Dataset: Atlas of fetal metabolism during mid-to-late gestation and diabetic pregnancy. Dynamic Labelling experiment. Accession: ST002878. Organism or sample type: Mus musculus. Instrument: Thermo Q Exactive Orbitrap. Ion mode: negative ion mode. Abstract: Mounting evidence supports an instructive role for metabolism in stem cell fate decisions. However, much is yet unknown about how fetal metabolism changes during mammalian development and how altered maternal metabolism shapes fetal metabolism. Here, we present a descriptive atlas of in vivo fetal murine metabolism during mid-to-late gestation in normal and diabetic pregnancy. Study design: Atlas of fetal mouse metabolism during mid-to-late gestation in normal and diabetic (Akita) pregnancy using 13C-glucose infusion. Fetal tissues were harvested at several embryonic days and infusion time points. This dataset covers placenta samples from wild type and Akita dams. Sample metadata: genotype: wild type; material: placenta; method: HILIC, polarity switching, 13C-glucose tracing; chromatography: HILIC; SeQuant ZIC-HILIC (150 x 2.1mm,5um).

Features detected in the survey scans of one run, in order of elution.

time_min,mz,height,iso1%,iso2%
8.81,241.0293,1.4e5,-,-
8.81,174.9456,1.3e5,-,-
8.81,195.0498,1.2e5,-,-
8.81,99.0073,1.2e5,-,-
8.81,395.0622,1.2e5,-,-
8.81,141.0179,1.1e5,-,-
8.81,361.0060,1.0e5,-,-
8.81,157.0104,9.8e4,-,-
8.81,342.9775,9.0e4,-,-
8.81,219.0474,8.8e4,-,-
8.81,159.0284,7.7e4,-,-
8.81,177.0391,7.6e4,-,-
8.81,278.9804,7.3e4,-,-
8.81,143.0335,6.2e4,-,-
8.81,444.0899,6.1e4,-,-
8.81,250.0299,5.8e4,-,-
8.81,113.0230,5.7e4,-,-
8.81,302.9854,5.4e4,-,-
8.81,320.0744,5.0e4,-,-
8.81,183.0261,4.9e4,-,-
8.81,221.0112,4.3e4,-,-
8.81,97.0280,3.9e4,-,-
8.81,360.9696,3.8e4,-,-
8.81,222.0607,3.3e4,-,-
8.81,205.0512,3.0e4,-,-
8.81,370.9360,2.9e4,-,-
8.81,644.1784,2.2e4,-,-
8.81,490.8943,1.6e4,-,-
8.81,173.0809,1.3e4,-,-
8.81,199.0058,1.3e4,-,-
8.87,383.1182,1.5e5,18,-
8.87,152.9849,9.4e4,-,-
8.87,221.0655,7.7e4,-,-
8.87,605.1916,4.2e4,-,-
8.87,539.1368,3.6e4,-,-
8.87,135.0242,3.5e4,-,-
8.87,134.8932,2.6e4,-,-
8.87,226.9953,2.6e4,-,-
8.87,338.9876,2.0e4,-,-
8.93,152.0009,1.2e5,-,-
